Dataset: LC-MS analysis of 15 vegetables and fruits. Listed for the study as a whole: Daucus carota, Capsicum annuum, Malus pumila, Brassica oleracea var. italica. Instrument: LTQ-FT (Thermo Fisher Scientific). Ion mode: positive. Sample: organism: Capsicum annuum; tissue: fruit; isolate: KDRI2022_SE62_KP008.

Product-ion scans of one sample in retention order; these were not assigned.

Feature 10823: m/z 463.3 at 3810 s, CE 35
m/z,Relative
145.0,1571
187.2,2717
213.3,1321
239.3,1282
255.3,2773
265.5,1853
269.2,1415
283.4,3674
295.2,1323
301.3,3464
313.3,1105
317.3,1418
323.4,1700
341.3,1368
377.4,1126
419.2,1526
445.3,10000
463.1,1487

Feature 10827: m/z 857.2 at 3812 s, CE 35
m/z,Relative
279.3,1976
428.7,4072
447.6,2466
487.3,2852
605.0,2720
608.6,2542
631.7,4170
646.4,2954
658.6,3057
694.6,5757
695.2,4792
711.3,5278
713.0,2910
776.1,6118
797.5,4404
799.4,1705
838.3,6367
839.5,10000

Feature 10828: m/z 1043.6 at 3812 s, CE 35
m/z,Relative
297.1,2375
505.5,4324
585.5,2091
629.1,4553
647.5,3098
683.7,6846
701.3,8101
701.9,2272
703.2,3376
705.3,1453
719.3,3813
735.6,2375
751.5,1082
879.2,5649
881.0,6001
888.6,6392
999.8,10000
1025.0,997

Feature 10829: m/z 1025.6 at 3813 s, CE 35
m/z,Relative
315.2,2421
349.3,1851
387.3,1813
419.3,2729
443.4,1810
497.5,1813
573.5,1354
683.6,2211
721.3,2314
737.3,4133
827.5,1519
845.5,3477
863.4,4578
879.3,3179
893.1,1367
894.1,2776
981.3,1334
1007.3,10000

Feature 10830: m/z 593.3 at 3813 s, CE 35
m/z,Relative
255.1,955
265.0,1254
267.1,947
283.2,1024
285.2,985
309.3,1357
339.3,1284
349.3,923
351.2,1104
377.4,1642
393.1,1296
395.3,2949
411.3,1171
413.3,2971
431.2,2389
549.5,1737
557.3,2632
575.2,10000

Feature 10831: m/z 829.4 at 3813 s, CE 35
m/z,Relative
250.2,7119
265.1,715
291.1,2217
293.0,2384
338.1,1165
355.1,1036
356.1,3428
474.2,4817
475.2,1692
500.2,1301
602.3,1246
603.2,1086
619.1,10000
620.3,5542
723.4,4792
724.5,3757
811.5,1172
812.6,842

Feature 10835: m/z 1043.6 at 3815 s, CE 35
m/z,Relative
309.1,1226
429.2,1227
571.4,1771
591.1,1713
629.0,3318
636.3,1080
683.3,4788
687.2,1276
701.6,10000
719.2,3921
735.7,1671
835.3,1337
881.7,2512
916.5,1692
993.4,1379
999.6,4172
1025.0,2690
1025.6,1076

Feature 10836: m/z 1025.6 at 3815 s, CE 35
m/z,Relative
381.7,1761
393.1,1626
413.5,2295
431.9,1849
445.1,2179
475.4,2444
537.6,1851
555.5,2362
567.4,1660
575.2,4241
615.3,2252
625.1,2150
647.3,2195
683.6,2450
701.5,10000
737.3,3562
863.5,6025
1007.5,4280

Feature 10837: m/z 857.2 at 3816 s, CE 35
m/z,Relative
364.9,2008
405.3,1785
433.6,2085
445.0,2048
445.8,4832
556.5,1931
571.4,2991
606.0,2830
648.8,8945
658.2,3423
672.6,4058
692.2,2952
695.3,10000
710.3,4292
724.2,2384
785.3,2825
796.3,2397
838.6,3804

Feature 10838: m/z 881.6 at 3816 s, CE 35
m/z,Relative
435.2,2920
560.5,2284
572.8,2100
613.6,2162
615.0,2539
632.9,2134
646.9,1467
652.6,1654
664.8,4319
665.6,2488
683.4,2871
701.4,8564
719.3,10000
813.7,1578
845.0,4556
850.9,2747
862.6,2207
863.4,5830

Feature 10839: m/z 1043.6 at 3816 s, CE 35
m/z,Relative
308.1,845
362.5,1214
431.3,756
508.1,1305
556.4,1599
630.4,1338
665.6,991
684.7,910
685.4,1600
702.9,2439
726.1,1613
784.5,988
824.4,987
856.6,1085
882.5,1832
899.6,1660
925.3,1229
1026.2,10000

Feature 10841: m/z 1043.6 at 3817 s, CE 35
m/z,Relative
413.4,5762
470.2,3596
553.7,10000
555.5,3892
567.4,2944
630.2,4204
649.3,1827
683.9,4382
701.1,8262
701.9,2227
719.5,4685
775.9,2891
881.5,7007
895.5,1987
921.5,3105
977.7,1746
999.7,2539
1025.7,5015

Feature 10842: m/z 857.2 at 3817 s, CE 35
m/z,Relative
367.3,1603
369.8,1525
407.1,1011
429.2,5010
433.5,2379
453.4,5532
460.2,1608
594.6,2632
644.1,2393
652.2,2886
767.5,1184
812.4,1530
813.5,3318
838.1,2998
839.2,10000
841.1,1437

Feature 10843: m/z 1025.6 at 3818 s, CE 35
m/z,Relative
338.9,2051
389.4,1926
413.2,2072
430.9,5825
451.0,2360
493.1,5664
555.4,3364
573.4,2139
575.2,2382
621.5,3408
679.4,2052
683.3,3979
701.4,4224
737.4,10000
784.1,1932
845.4,2747
863.7,8936
1007.6,4888

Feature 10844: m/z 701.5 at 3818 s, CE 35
m/z,Relative
223.1,879
263.3,736
319.3,811
335.3,697
363.2,722
417.4,711
499.4,878
553.4,2627
555.6,786
591.4,698
597.5,1533
621.6,1142
639.6,2642
647.5,1637
657.2,826
664.8,999
665.5,5981
683.5,10000

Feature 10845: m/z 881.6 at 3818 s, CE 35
m/z,Relative
399.2,1375
435.1,981
453.1,790
502.9,1332
511.4,1030
521.0,679
524.7,1039
555.1,704
615.0,2053
674.9,806
683.1,2690
701.4,10000
719.5,4058
735.6,1552
844.9,2791
862.8,784
863.6,2668
865.0,856

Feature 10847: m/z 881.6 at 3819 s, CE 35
m/z,Relative
309.3,1591
417.0,2927
429.2,1357
435.2,1674
451.7,1489
597.2,2844
613.4,1322
614.8,2026
632.7,2690
664.9,2847
665.5,1700
683.4,4658
700.9,4551
701.6,10000
718.7,2986
719.7,3533
845.2,2705
863.1,3921

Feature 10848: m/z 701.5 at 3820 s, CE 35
m/z,Relative
210.9,685
213.2,675
251.2,731
255.1,977
301.2,624
401.3,639
403.5,595
501.3,724
553.4,2180
555.3,1177
571.6,1442
577.3,578
625.3,721
639.5,1782
647.6,1838
657.3,1016
665.4,4282
683.5,10000

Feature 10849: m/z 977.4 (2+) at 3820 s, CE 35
m/z,Relative
483.0,4976
531.5,1377
548.2,1454
551.6,3865
675.5,4077
682.3,2498
686.6,1747
713.3,3130
734.2,3003
737.2,1024
831.2,1306
888.4,1230
909.9,1893
950.0,1307
959.5,10000
960.5,3579
1087.4,3528
1525.5,1302

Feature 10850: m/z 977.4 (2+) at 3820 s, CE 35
m/z,Relative
305.2,3533
372.0,6084
614.2,7051
652.7,6670
769.8,5000
814.9,3816
827.4,1743
847.0,7515
871.4,7959
873.5,1582
891.8,1628
910.1,6396
933.8,1581
944.2,3203
958.7,10000
1015.3,7271

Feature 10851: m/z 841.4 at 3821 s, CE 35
m/z,Relative
267.4,5503
269.1,2474
325.4,5488
341.1,2423
357.4,3875
377.2,4070
413.2,10000
415.5,2683
511.6,2472
513.3,3381
615.7,3181
661.2,3435
679.5,3181
715.5,3669
755.8,2864
777.4,3574
781.6,2610
809.7,3118

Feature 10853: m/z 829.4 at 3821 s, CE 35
m/z,Relative
250.2,3159
265.1,269
282.0,132
291.2,2489
293.0,1583
309.2,188
310.2,241
338.2,260
355.1,427
356.2,1266
437.9,166
474.2,2666
483.3,187
500.1,1654
602.2,2101
619.2,10000
723.4,3127
811.4,1226

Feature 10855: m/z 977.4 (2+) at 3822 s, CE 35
m/z,Relative
606.7,4504
672.3,7007
693.5,6548
743.5,3867
814.4,7764
831.4,2864
866.1,8804
918.4,3337
933.5,5059
959.2,10000

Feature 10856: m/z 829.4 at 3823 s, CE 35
m/z,Relative
250.2,6235
251.1,911
265.0,900
291.1,3472
292.2,1167
293.2,1644
356.2,2725
474.2,5283
475.2,1854
500.2,1068
501.3,952
602.3,1472
619.2,10000
620.2,7280
723.3,4009
724.5,2620
811.5,1390
812.4,1194

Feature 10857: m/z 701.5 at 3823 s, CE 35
m/z,Relative
243.4,782
281.6,729
379.0,1044
501.3,868
535.7,789
553.6,1475
565.4,787
571.6,1813
583.5,844
609.7,735
629.2,1050
633.7,1099
639.5,1984
647.6,867
657.4,1270
664.9,1694
665.5,2693
683.5,10000

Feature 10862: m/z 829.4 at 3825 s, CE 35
m/z,Relative
250.2,3491
265.0,216
291.2,2505
293.2,1049
310.3,210
338.2,188
355.1,437
356.2,958
438.2,210
439.2,256
474.2,2917
500.1,894
601.6,196
602.3,1844
619.2,10000
723.5,2749
767.4,206
811.4,834

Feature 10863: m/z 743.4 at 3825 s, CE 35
m/z,Relative
299.2,2085
313.3,5938
531.2,4104
561.1,2505
571.8,3872
572.4,4009
580.8,2507
581.5,3345
583.4,2585
593.1,2537
595.4,3640
611.2,2280
639.1,2788
644.7,1895
655.4,1964
685.2,4497
707.5,2791
724.5,10000

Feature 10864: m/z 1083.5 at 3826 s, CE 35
m/z,Relative
491.6,1440
493.4,1959
657.7,3403
722.9,1437
785.5,2524
921.3,2925
937.6,2263
957.4,3220
973.9,3818
997.2,8281
1002.5,10000
1011.8,4963
1039.8,8662

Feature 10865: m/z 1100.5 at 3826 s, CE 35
m/z,Relative
357.4,1383
466.8,922
696.3,826
779.7,3992
809.4,1990
833.5,2037
896.2,5195
938.7,1854
1030.4,1881
1056.3,10000
1083.3,2883

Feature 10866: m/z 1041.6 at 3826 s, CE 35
m/z,Relative
515.5,3521
555.3,6025
569.2,5889
587.5,3079
591.4,2786
607.4,5747
625.6,2642
629.5,5449
658.2,5146
713.5,4575
715.2,3513
731.2,6719
747.8,10000
821.1,6826
861.8,5898
895.7,9370
983.6,9595
1005.6,2952

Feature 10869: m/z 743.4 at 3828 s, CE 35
m/z,Relative
251.3,5093
399.3,8877
430.5,4158
432.3,3818
438.4,3938
492.1,5293
507.2,5059
563.4,4019
571.0,5337
580.6,6152
585.6,4026
593.5,4609
597.2,6836
689.8,4417
699.9,9785
707.0,5669
725.1,10000
726.3,9658

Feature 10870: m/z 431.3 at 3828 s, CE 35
m/z,Relative
161.0,802
163.1,793
173.1,1296
189.2,1544
201.0,693
215.2,724
229.1,1270
255.2,805
257.2,2722
267.2,1207
283.1,1871
285.3,4009
351.1,1278
367.2,985
369.2,1393
377.3,1158
395.2,5820
413.2,10000

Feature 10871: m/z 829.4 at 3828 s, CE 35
m/z,Relative
250.1,3176
265.0,366
291.1,2520
293.2,1238
310.2,331
338.2,335
355.4,289
356.3,950
438.1,200
439.2,148
457.1,199
474.3,2566
500.2,977
574.4,255
602.3,1512
619.3,10000
723.4,3013
811.4,1014

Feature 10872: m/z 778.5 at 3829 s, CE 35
m/z,Relative
237.1,3770
321.0,3369
337.5,3933
410.2,2241
425.7,6284
459.9,6875
469.7,3926
518.1,2257
527.2,1682
537.4,4409
569.3,4270
593.1,2166
604.3,4128
616.5,6738
636.4,1792
690.4,10000
726.3,5728
760.5,7397

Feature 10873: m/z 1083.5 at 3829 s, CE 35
m/z,Relative
485.3,3403
525.4,1543
819.6,1387
836.2,2389
920.9,1495
926.7,2203
931.6,3401
937.8,1232
997.4,4277
1065.8,2781
1068.1,10000

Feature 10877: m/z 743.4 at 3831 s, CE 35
m/z,Relative
270.4,2245
273.4,1849
293.2,2515
381.2,5503
399.3,1837
403.8,3257
413.2,3108
417.3,3813
435.3,3516
440.7,2771
596.6,5620
597.5,5273
609.3,2825
639.3,2114
707.5,5820
710.9,5215
715.5,3540
725.3,10000

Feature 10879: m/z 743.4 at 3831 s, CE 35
m/z,Relative
293.1,4116
367.1,4790
399.5,8403
417.4,5112
451.4,4907
528.7,5449
547.1,4597
571.3,4468
572.5,3704
582.0,3687
622.0,4141
684.5,3589
690.3,5830
700.4,10000
707.3,5229
725.5,5371
726.2,5083
728.0,5596

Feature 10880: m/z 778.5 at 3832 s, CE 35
m/z,Relative
250.2,1296
328.9,666
437.4,4216
547.4,1202
597.6,1931
616.3,894
687.4,1707
697.6,3618
716.4,3013
731.9,1002
734.6,10000
741.9,1542
746.3,2306
748.6,1356
760.1,3987
760.7,3616
761.4,2480
769.9,4158

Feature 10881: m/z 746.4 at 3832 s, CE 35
m/z,Relative
361.2,330
404.6,256
409.2,270
444.8,355
521.4,433
531.2,304
566.4,1560
584.5,10000
597.3,454
608.5,255
625.2,275
672.6,381
685.2,283
692.8,611
702.1,326
727.3,325
728.4,777
737.7,405

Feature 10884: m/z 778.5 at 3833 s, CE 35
m/z,Relative
393.9,1918
608.9,1432
616.3,10000
633.1,1360
654.6,1119
655.6,1213
681.4,1963
714.5,1616
719.5,708
726.9,779
732.2,580
734.5,2507
759.7,2041

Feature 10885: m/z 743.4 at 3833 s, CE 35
m/z,Relative
286.9,1659
398.5,2925
417.4,2258
436.4,1813
544.8,2489
546.5,2292
553.6,1611
581.6,10000
598.0,3650
622.3,2223
634.0,3560
642.0,2681
662.7,4712
706.3,4458
708.1,2778
709.0,3401
712.2,1660
726.4,2145

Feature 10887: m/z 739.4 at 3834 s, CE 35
m/z,Relative
221.0,2634
236.4,3035
256.8,4761
281.3,3030
285.2,3687
289.4,2556
395.2,3350
404.5,3076
431.1,6108
541.3,5400
575.8,5054
577.3,2561
639.2,5117
685.1,2969
703.2,7158
704.5,3684
720.9,10000
721.8,4373

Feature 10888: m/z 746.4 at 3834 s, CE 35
m/z,Relative
227.3,435
251.5,472
283.4,1146
301.1,1309
363.3,342
389.3,369
393.1,389
401.3,508
445.2,361
454.3,401
513.0,745
566.3,2194
584.4,10000
601.3,694
714.6,452
715.7,935
727.5,854
728.4,684

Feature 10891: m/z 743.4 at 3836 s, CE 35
m/z,Relative
272.1,2998
294.2,2725
307.4,2112
349.2,2603
379.3,2117
387.2,5957
417.2,5449
475.0,2330
502.1,2128
562.9,2043
564.0,3982
571.4,10000
580.9,2361
581.8,5918
655.6,4968
681.2,3540
726.2,5200
728.7,2035

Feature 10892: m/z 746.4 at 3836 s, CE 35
m/z,Relative
283.4,335
301.0,983
355.4,370
370.2,417
393.5,363
414.0,406
427.4,343
445.2,724
470.4,519
531.2,747
566.6,1135
584.4,10000
609.4,352
671.3,526
693.2,1177
710.1,469
716.6,681
728.0,1735

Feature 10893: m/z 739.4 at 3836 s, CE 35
m/z,Relative
267.3,4958
281.2,5298
285.4,5552
299.0,4509
325.4,4851
367.4,5547
369.5,5737
395.4,5981
413.1,5825
431.1,10000
497.4,6396
501.1,6377
559.4,7417
567.2,5195
577.5,7505
580.4,7505
665.3,6489
676.1,9521

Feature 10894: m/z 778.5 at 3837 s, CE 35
m/z,Relative
252.1,7690
261.0,7847
317.4,3267
351.2,9121
399.4,3813
428.8,3821
431.0,5220
483.5,7114
565.3,10000
574.9,7363
603.7,5088
605.6,8184
615.8,4473
616.7,3774
691.3,6279
735.3,5718
743.5,3438
761.2,8330

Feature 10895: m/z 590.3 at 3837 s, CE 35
m/z,Relative
175.1,4231
203.1,10000
231.0,1924
249.1,5986
265.2,497
273.0,671
303.3,519
315.2,842
324.7,1472
327.1,760
339.3,4238
347.2,646
357.2,3789
375.2,5220
393.0,2756
411.1,776
555.3,486
572.5,1169

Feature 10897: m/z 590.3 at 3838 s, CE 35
m/z,Relative
175.0,5044
203.0,10000
213.0,804
231.1,2637
249.2,6357
273.3,1244
290.9,739
307.3,1165
315.2,878
324.3,950
325.1,1151
327.1,704
339.2,4487
357.2,4756
375.1,5654
393.1,3420
410.9,2458
572.5,866

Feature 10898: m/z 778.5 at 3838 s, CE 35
m/z,Relative
369.4,974
419.2,2678
485.1,2030
511.5,979
520.2,1621
549.5,2349
571.1,1459
572.2,2917
579.3,2068
617.4,6699
642.3,1793
704.1,3513
709.8,2844
717.2,1461
735.3,10000
748.4,2998
751.1,978
761.4,7437

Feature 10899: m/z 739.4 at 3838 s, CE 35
m/z,Relative
285.1,7163
330.3,3562
339.1,3779
377.1,4019
413.3,7437
461.6,3545
479.2,3462
481.4,3853
487.5,4209
541.1,6357
577.3,7261
644.2,4324
663.3,3577
695.4,3469
703.1,5933
720.4,10000
721.4,6948
722.4,3765

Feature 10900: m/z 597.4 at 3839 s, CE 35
m/z,Relative
227.1,1320
257.2,1091
283.1,1621
301.0,1823
341.0,810
347.2,4419
348.1,4551
349.2,7725
358.6,1393
377.0,1162
415.3,2286
417.2,2478
435.2,2903
444.2,936
451.2,7129
537.3,1115
553.3,10000
579.1,3826

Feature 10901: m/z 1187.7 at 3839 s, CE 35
m/z,Relative
389.4,1755
407.5,2551
419.2,1547
429.2,1357
537.8,1278
577.5,1570
723.3,2123
825.6,1559
843.4,1619
879.4,2220
1007.8,1215
1025.6,1494
1041.6,2654
1059.5,2246
1083.3,2266
1115.3,2700
1149.2,10000
1152.1,1938

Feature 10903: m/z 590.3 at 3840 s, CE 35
m/z,Relative
175.1,6465
197.1,861
203.1,10000
213.3,844
231.1,4309
249.2,7021
271.0,886
273.2,1177
281.3,781
309.2,1366
315.2,1566
324.5,1476
327.3,770
339.2,4487
357.2,5889
375.2,8213
393.3,2118
411.2,1971

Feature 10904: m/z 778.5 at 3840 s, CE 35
m/z,Relative
247.2,1709
423.0,1777
457.1,2360
464.1,2146
477.2,2191
482.4,1592
495.3,3181
579.1,3000
599.2,3086
601.6,4475
639.6,3501
642.9,1873
681.6,1779
691.4,3423
735.5,10000
742.9,2834
747.6,3733
761.2,6919

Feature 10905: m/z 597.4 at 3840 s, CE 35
m/z,Relative
271.0,1891
273.4,1332
283.2,3147
301.1,1652
305.3,1843
313.1,1302
347.2,6353
348.2,6011
349.2,6816
417.2,4094
433.4,1331
435.3,3015
449.1,1799
451.1,6768
553.2,5737
555.5,1429
579.3,10000
589.1,1553

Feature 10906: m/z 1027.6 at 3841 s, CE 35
m/z,Relative
406.5,3997
581.2,2900
590.4,3059
599.4,1335
625.9,2166
658.4,3201
701.6,3528
811.4,1504
829.6,1110
844.9,1421
847.8,5337
861.3,3455
871.7,2666
881.1,7422
931.3,2397
941.1,3762
992.5,1725
1009.4,10000

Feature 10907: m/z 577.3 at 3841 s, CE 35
m/z,Relative
239.1,865
257.3,1111
311.2,1208
325.1,640
367.3,1226
375.2,1188
377.3,818
395.2,3193
413.2,3501
431.2,3589
443.3,841
449.5,856
505.3,724
523.4,1304
541.4,7271
546.0,879
558.6,1004
559.3,10000

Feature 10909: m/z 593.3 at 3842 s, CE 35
m/z,Relative
225.1,1156
257.2,1403
283.3,1175
285.2,2305
309.3,1116
367.2,1222
377.3,3679
395.2,3743
396.0,1188
413.2,3049
429.1,1768
431.2,3359
447.5,1633
495.4,1486
539.5,1508
557.0,2139
557.6,1964
575.3,10000

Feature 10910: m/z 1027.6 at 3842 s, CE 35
m/z,Relative
298.1,6235
305.6,1309
356.8,4236
413.4,3333
599.4,3997
612.4,2344
683.9,3215
701.3,1238
703.8,3513
754.5,3269
847.5,3416
863.6,6021
865.3,1726
875.7,2410
879.8,2123
967.3,2871
991.4,1921
1009.7,10000

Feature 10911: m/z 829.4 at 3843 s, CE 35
m/z,Relative
250.1,3748
251.2,607
291.0,3167
292.2,789
293.1,1114
310.4,625
356.2,1614
474.2,3179
475.2,963
500.2,781
602.4,1212
603.3,1163
619.2,10000
620.2,8477
723.3,1904
724.3,2365
811.4,1035
812.5,640

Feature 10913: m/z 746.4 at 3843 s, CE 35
m/z,Relative
221.1,2296
265.2,2952
295.4,3206
301.5,1915
302.3,6484
370.2,4077
445.3,2166
446.9,2908
531.2,4565
567.2,4780
575.5,2118
584.2,9834
585.5,3557
597.4,2795
641.1,2284
711.3,1920
728.7,10000
729.4,3159

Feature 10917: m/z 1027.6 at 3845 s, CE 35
m/z,Relative
457.6,4136
469.7,4817
513.5,5283
585.5,4463
591.7,5293
637.4,6426
665.3,5430
683.4,2651
701.5,3301
703.7,3467
779.7,7920
829.6,4119
832.9,4163
847.3,5420
881.6,2642
969.6,9873
973.5,7593
1009.4,10000

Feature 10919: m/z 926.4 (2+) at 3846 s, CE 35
m/z,Relative
359.4,878
413.3,1455
546.6,2327
584.5,3394
617.1,2432
638.8,10000
729.5,2335
753.2,3293
775.1,1744
882.3,3611
890.4,1168
926.0,1199

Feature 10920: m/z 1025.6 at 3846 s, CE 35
m/z,Relative
297.3,2700
329.4,3428
363.3,2749
431.4,4041
589.3,3755
595.5,2515
699.5,8999
701.5,3875
711.4,2803
717.4,4460
729.6,9004
735.6,4661
741.1,4834
827.1,2385
845.4,5483
861.3,3923
863.3,8506
1007.4,10000

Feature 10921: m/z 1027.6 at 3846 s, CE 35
m/z,Relative
315.3,3125
358.4,5938
456.0,2340
477.6,3105
548.4,5254
588.3,2722
678.6,2988
701.7,5933
720.9,2842
738.4,2998
755.7,4500
828.4,6333
829.3,3264
865.4,3254
866.6,10000
882.6,5254
1010.1,9023
1027.9,3530

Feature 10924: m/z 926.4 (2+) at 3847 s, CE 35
m/z,Relative
342.1,9214
431.6,5127
574.7,3806
600.8,3542
629.1,3518
692.0,7612
775.1,10000
823.4,5938
866.5,4387
907.5,1354
908.9,3987
1078.1,3372
1462.3,2935

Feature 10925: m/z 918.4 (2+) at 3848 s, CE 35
m/z,Relative
389.1,395
407.2,548
431.2,1000
584.1,633
602.2,437
612.9,1437
631.4,393
704.4,10000
747.4,1637
791.3,626
809.1,5176
845.2,1392
896.5,462
1063.0,1178
1223.3,704
1347.3,460
1405.4,1968
1565.3,826

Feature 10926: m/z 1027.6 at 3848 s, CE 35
m/z,Relative
446.2,889
481.5,2103
555.9,4387
638.4,1886
639.1,2181
656.5,2432
658.3,2430
702.8,4028
704.5,1224
766.3,1346
848.3,10000
848.9,608
986.5,2014
992.5,3457
1010.5,5200

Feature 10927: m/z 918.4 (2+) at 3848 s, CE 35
m/z,Relative
433.6,2367
537.5,1461
631.3,1387
652.4,2698
755.9,812
788.6,10000
802.6,3950
808.8,3259
831.5,1252
856.5,1481
886.2,2168
892.6,6890

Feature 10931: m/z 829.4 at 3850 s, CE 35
m/z,Relative
250.1,621
291.1,2405
293.1,532
309.1,151
355.0,235
356.2,333
438.1,219
474.2,977
500.1,1185
602.2,1788
619.2,10000
723.3,732
811.0,133
811.6,165

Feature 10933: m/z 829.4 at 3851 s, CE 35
m/z,Relative
250.2,1203
291.1,3030
292.2,823
293.1,580
309.2,210
355.2,233
356.2,467
474.2,1331
475.2,479
500.2,1256
501.2,480
602.1,1324
603.2,773
619.2,10000
620.3,5869
723.4,704
724.3,370
811.4,293

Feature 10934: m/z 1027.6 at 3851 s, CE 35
m/z,Relative
369.4,4395
411.2,7153
430.5,1602
468.4,6963
534.5,795
553.5,2131
556.4,1322
563.4,5146
598.1,2490
676.2,2262
700.4,1416
702.6,2129
720.2,1592
846.5,3679
848.2,7305
864.7,10000
865.6,2310
1010.4,9180

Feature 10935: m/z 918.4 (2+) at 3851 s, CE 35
m/z,Relative
477.4,2839
487.5,7515
699.5,2394
722.6,6021
731.5,5513
737.2,2172
844.3,1173
873.9,2668
900.2,6528
1689.6,10000
